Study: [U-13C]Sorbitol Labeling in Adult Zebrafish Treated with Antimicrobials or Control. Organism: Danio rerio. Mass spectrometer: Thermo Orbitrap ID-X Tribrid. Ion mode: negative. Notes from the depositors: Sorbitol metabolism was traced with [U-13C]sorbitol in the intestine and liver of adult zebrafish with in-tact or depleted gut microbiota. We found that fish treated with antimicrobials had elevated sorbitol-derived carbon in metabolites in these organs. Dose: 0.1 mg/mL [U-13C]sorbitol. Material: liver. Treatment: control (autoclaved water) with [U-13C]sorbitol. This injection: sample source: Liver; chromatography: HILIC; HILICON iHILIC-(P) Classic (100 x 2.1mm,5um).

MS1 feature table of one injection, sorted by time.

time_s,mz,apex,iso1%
807,564.764,3.4e3,-
807,410.846,3.3e3,-
807,426.833,7.9e4,-
807,184.985,1.8e4,-
807,217.005,1.4e4,-
807,562.766,1.1e4,-
807,125.900,7.0e3,-
807,348.846,6.0e3,-
807,103.041,4.8e3,-
807,222.943,4.3e3,-
807,151.043,3.4e3,-
808,466.787,9.7e3,-
808,182.990,9.6e3,-
808,390.875,8.5e3,-
808,141.014,6.9e3,-
808,508.843,6.2e3,-
808,452.902,3.7e3,-
808,214.917,7.0e3,-
808,158.950,5.3e3,-
809,311.893,1.2e4,-
809,213.916,9.1e3,-
809,273.937,6.1e3,-
809,308.902,6.1e3,-
809,274.934,4.7e3,-
809,143.970,4.6e3,-
809,352.925,4.5e3,-
809,159.965,4.1e3,-
809,158.970,1.9e4,-
809,351.925,5.5e3,-
809,162.939,4.2e3,-
810,212.918,2.0e4,-
810,114.981,7.8e3,-
810,290.890,5.0e3,-
810,213.918,4.9e3,-
810,386.792,4.0e3,-
810,256.949,8.8e3,-
810,308.901,6.8e3,-
810,201.027,5.4e3,-
810,160.993,4.7e3,-
810,121.031,3.6e3,-
810,602.798,3.5e3,-
811,310.882,1.5e4,-
811,141.014,9.6e3,-
811,392.938,4.4e3,-
811,546.793,4.1e3,-
811,564.841,3.8e3,-
811,159.966,3.4e3,-
811,256.947,1.2e4,-
811,173.423,7.5e3,-
811,330.870,6.8e3,-
811,389.881,3.4e3,-
811,174.951,5.2e4,-
811,128.035,5.3e3,-
811,232.895,4.5e3,-
811,292.914,3.7e3,-
811,588.076,3.2e3,-
812,194.937,1.7e4,-
812,348.836,1.2e4,-
812,158.950,6.4e3,-
812,232.893,5.6e3,-
812,162.940,4.3e3,-
812,94.981,3.8e3,-
812,146.025,3.8e3,-
812,113.000,3.2e3,-
812,272.924,3.1e4,-
812,214.912,2.4e4,-
812,212.919,1.6e4,-
812,174.949,1.3e4,-
812,156.951,1.1e4,-
812,156.983,1.1e4,-
812,174.969,9.7e3,-
812,174.884,6.6e3,-
812,157.949,5.3e3,-
813,131.035,3.5e3,-
813,174.965,1.9e4,-
813,123.903,9.5e3,-
813,87.009,5.1e3,-
813,216.920,4.2e3,-
813,338.969,4.0e3,-
813,278.932,3.9e3,-
814,392.893,2.5e4,7
814,272.926,1.9e4,-
814,310.880,1.3e4,-
814,294.960,1.3e4,-
814,98.956,9.9e3,-
814,490.870,7.1e3,-
814,79.957,5.1e3,-
814,156.953,4.3e3,-
814,75.009,3.7e3,-
814,276.940,3.4e3,-
814,111.020,3.4e3,-
814,238.996,2.7e4,17
814,336.971,1.8e4,-
814,448.815,1.7e4,-
814,296.914,8.7e3,-
814,178.964,6.3e3,-
814,83.025,5.2e3,-
814,216.919,5.1e3,-
814,149.944,3.9e3,-
814,79.958,3.4e3,-
814,370.819,3.3e3,-
814,314.897,3.2e3,-
815,410.859,2.5e4,-
815,178.963,1.2e4,-
815,212.920,8.1e3,-
815,196.983,4.9e3,-
815,278.929,4.8e3,-
815,212.922,4.3e3,-
815,174.960,1.1e5,-
815,238.994,4.8e4,9
815,156.950,1.7e4,-
815,73.029,1.0e4,-
815,99.008,7.9e3,-
815,332.862,6.2e3,-
815,98.956,5.4e3,-
815,142.976,3.6e3,-
816,173.424,8.8e3,-
816,117.019,4.8e3,-
816,418.975,3.0e3,-
816,174.964,3.0e4,-
816,157.123,5.7e3,-
816,88.040,5.0e3,-
816,142.022,4.8e3,-
816,200.945,4.7e3,-
816,151.043,3.3e3,-
817,182.990,9.0e3,-
817,120.039,6.6e3,-
817,127.002,6.1e3,-
817,414.875,3.9e3,-
817,101.025,3.9e3,-
817,332.872,3.4e3,-
817,376.919,1.9e4,-
817,174.999,5.4e3,-
817,174.972,5.1e3,-
817,474.897,4.5e3,-
817,376.964,3.7e3,-
817,293.178,3.6e3,-
817,121.032,3.1e3,-
818,320.997,1.9e4,11
818,262.955,5.6e3,-
818,458.923,4.9e3,-
818,316.889,4.5e3,-
818,514.845,4.1e3,-
818,128.010,3.7e3,-
818,68.996,5.3e3,-
818,147.948,3.3e3,-
819,316.898,9.9e3,-
819,278.989,6.4e3,-
819,106.041,3.5e3,-
819,82.041,3.5e3,-
819,87.009,3.1e3,-
819,278.986,8.8e3,-
819,116.972,6.5e3,-
820,78.959,7.2e4,-
820,94.981,4.8e3,-
820,403.001,3.7e3,-
820,372.904,6.2e4,-
820,432.841,1.1e4,-
820,398.901,4.5e3,-
820,360.990,3.9e3,-
821,78.959,7.1e4,-
821,360.945,2.3e4,-
821,442.949,4.0e3,-
821,82.003,3.5e3,-
821,142.996,1.1e4,-
821,224.025,6.5e3,-
821,127.997,3.3e3,-
822,387.027,3.7e3,-
822,263.012,1.3e4,-
822,246.981,7.5e3,-
823,174.953,3.4e4,-
823,196.944,1.1e4,-
823,382.927,6.0e3,-
823,181.010,4.8e4,3
823,305.023,3.3e4,9
823,141.024,1.7e4,-
823,127.001,1.4e4,-
823,300.924,1.1e4,-
823,197.942,7.2e3,-
823,498.870,4.6e3,-
823,143.991,4.4e3,-
824,394.885,3.0e4,-
824,345.016,5.1e3,-
824,116.973,4.2e3,-
824,68.996,4.0e3,-
824,112.052,3.7e3,-
824,101.025,3.6e3,-
824,263.015,7.1e3,-
824,141.004,6.0e3,-
824,279.945,5.9e3,-
824,96.970,5.5e3,-
824,140.987,4.9e3,-
824,257.963,3.8e3,-
825,246.983,4.6e3,-
825,157.996,4.4e3,-
825,75.009,4.0e3,-
825,279.948,3.1e3,-
825,156.951,6.6e3,-
825,141.071,5.8e3,-
825,198.943,5.5e3,-
825,140.960,3.7e3,-
825,204.971,3.4e3,-
825,292.926,3.3e3,-
825,141.078,3.3e3,-
825,178.972,3.1e3,-
826,416.867,1.1e4,-
826,223.024,4.5e3,-
826,328.985,3.9e3,-
826,196.934,6.5e3,-
827,146.966,6.9e3,-
827,140.964,5.3e3,-
827,141.049,4.5e3,-
827,120.039,4.3e3,-
828,78.959,3.6e4,-
828,305.069,7.1e3,28
829,305.071,6.3e3,32
829,127.002,4.0e3,-
830,141.014,2.1e4,-
830,611.146,4.8e3,29
830,272.927,3.3e3,-
832,141.015,2.3e4,-
833,196.945,4.8e3,-
833,141.010,3.6e3,-
834,350.928,3.1e3,-
834,123.902,4.8e4,-
834,125.900,1.9e4,-
834,103.041,7.0e3,-
834,174.968,5.2e3,-
834,174.944,4.3e3,-
834,174.972,4.0e3,-
836,174.999,3.4e3,-
836,112.988,6.6e3,-
836,154.966,3.3e3,-
837,83.025,5.7e3,-
838,114.937,1.2e4,-
838,255.235,9.6e3,-
838,73.030,7.8e3,-
838,174.951,2.7e4,-
839,142.021,8.4e4,2
839,78.959,6.6e4,-
839,141.014,7.9e3,-
839,101.025,4.2e3,-
839,174.915,3.6e3,-
840,89.025,8.7e4,-
840,166.975,7.0e3,-
840,78.959,5.6e4,-
840,174.952,2.4e4,-
840,174.884,3.2e3,-
841,89.025,8.6e4,-
841,123.902,6.4e4,-
841,78.959,6.3e4,-
841,147.948,3.6e3,-
842,120.038,8.3e3,-
843,116.072,4.8e3,-
843,99.008,4.6e3,-
843,156.942,3.8e3,-
844,112.052,4.2e3,-
844,174.947,6.4e3,-
845,202.079,2.4e4,-
845,156.950,7.0e3,-
846,156.950,8.6e3,-
846,120.038,6.5e3,-
847,123.902,9.0e4,-
847,174.952,2.9e4,-
847,116.935,4.9e3,-
848,174.966,5.6e3,-
849,173.423,3.2e3,-
849,117.020,3.5e3,-
849,121.031,3.2e3,-
850,125.900,3.9e4,-
850,174.952,3.2e4,-
850,99.007,1.3e4,-
851,88.988,3.5e3,-
853,125.900,3.5e4,-
853,73.030,1.7e4,-
853,174.967,4.4e3,-
853,78.959,5.3e4,-
853,604.071,7.0e3,21
854,94.981,5.8e3,-
854,174.952,2.5e4,-
854,83.026,3.5e3,-
855,89.025,1.0e5,-
855,156.950,7.7e3,-
856,248.975,3.4e3,-
856,442.017,1.3e4,12
857,201.027,4.6e3,-
857,125.900,4.4e4,-
857,156.948,7.4e3,-
857,117.020,3.9e3,-
859,78.959,5.4e4,-
859,174.952,3.0e4,-
859,121.031,3.5e3,-
859,68.996,2.7e4,-
859,275.017,5.8e3,-
860,99.007,6.6e3,-
861,89.025,1.0e5,-
862,141.014,5.2e3,-
863,73.030,1.8e4,-
863,121.031,4.1e3,14
863,256.949,3.6e3,-
865,192.024,5.1e3,-
865,75.009,3.2e3,-
865,89.025,1.1e5,-
866,103.040,2.1e4,-
867,174.953,3.5e4,-
868,119.032,3.4e3,-
868,156.951,4.0e3,-
868,157.124,3.4e3,-
869,174.952,3.0e4,-
869,103.040,1.8e4,-
869,111.009,9.4e3,6
869,88.041,4.6e3,-
869,147.030,3.4e3,-
871,78.959,5.9e4,-
872,174.961,5.9e4,-
873,117.020,4.7e3,-
873,127.016,3.7e3,-
874,174.952,2.3e4,-
874,87.009,5.2e3,-
874,174.969,4.1e3,-
875,125.900,3.6e4,-
875,75.009,5.8e3,-
875,89.025,1.1e5,1
875,78.959,6.9e4,-
876,482.962,2.4e4,11
876,117.019,9.0e3,-
876,176.935,4.7e3,-
877,402.995,5.8e3,-
877,112.052,4.0e3,-
879,78.959,6.2e4,-
879,125.900,3.8e4,-
879,256.949,3.6e3,-
879,174.991,3.0e3,-
880,151.043,3.6e3,-
880,78.959,5.4e4,-
881,120.038,1.3e4,-
881,121.031,4.2e3,-
882,157.124,3.3e3,-
883,182.989,9.4e4,2
883,99.008,3.3e3,-
884,174.952,1.9e4,-
884,371.538,7.1e3,7
884,112.052,4.5e3,-
884,88.041,3.4e3,-
886,248.975,3.0e3,-
886,120.038,1.2e4,-
886,99.007,6.5e3,-
887,243.011,3.5e3,-
887,121.031,3.7e3,-
888,89.025,1.2e5,1
888,78.959,4.2e4,-
889,174.952,2.1e4,-
890,121.031,3.9e3,-
890,174.945,3.4e3,-
890,99.008,4.2e3,-
891,125.900,4.2e4,-
891,121.032,4.1e3,-
892,82.041,3.8e3,-
893,143.107,3.3e3,-
894,145.098,4.5e4,4
894,114.936,2.8e4,-
894,201.027,4.6e3,-
894,174.948,3.8e3,-
894,87.009,3.3e3,-
895,155.002,9.1e4,-
896,113.000,3.6e3,-
897,115.040,4.2e3,-
898,112.999,8.2e3,-
898,173.424,3.2e3,-
898,106.041,3.1e3,-
898,125.900,4.2e4,-
899,88.004,5.0e3,-
899,117.020,4.9e3,-
901,120.039,1.4e4,-
901,174.968,4.0e3,-
901,147.030,3.3e3,-
901,243.011,3.2e3,-
902,132.868,5.9e3,-
902,121.031,5.0e3,-
902,125.900,4.5e4,-
904,182.989,1.0e5,-
904,141.020,1.4e4,-
904,120.038,1.3e4,-
904,119.037,1.4e4,-
904,481.977,3.3e3,-
905,125.900,4.1e4,-
905,174.951,1.5e4,-
906,87.009,4.7e3,-
906,78.959,4.2e4,-
906,121.032,5.9e3,-
907,78.959,4.2e4,-
907,125.900,3.3e4,-
907,156.991,2.0e4,-
907,256.949,3.9e3,-
907,174.952,2.2e4,-
908,173.104,2.4e4,-
908,174.947,3.0e3,-
910,120.038,1.3e4,-
910,106.041,4.5e3,-
910,174.991,3.2e3,-
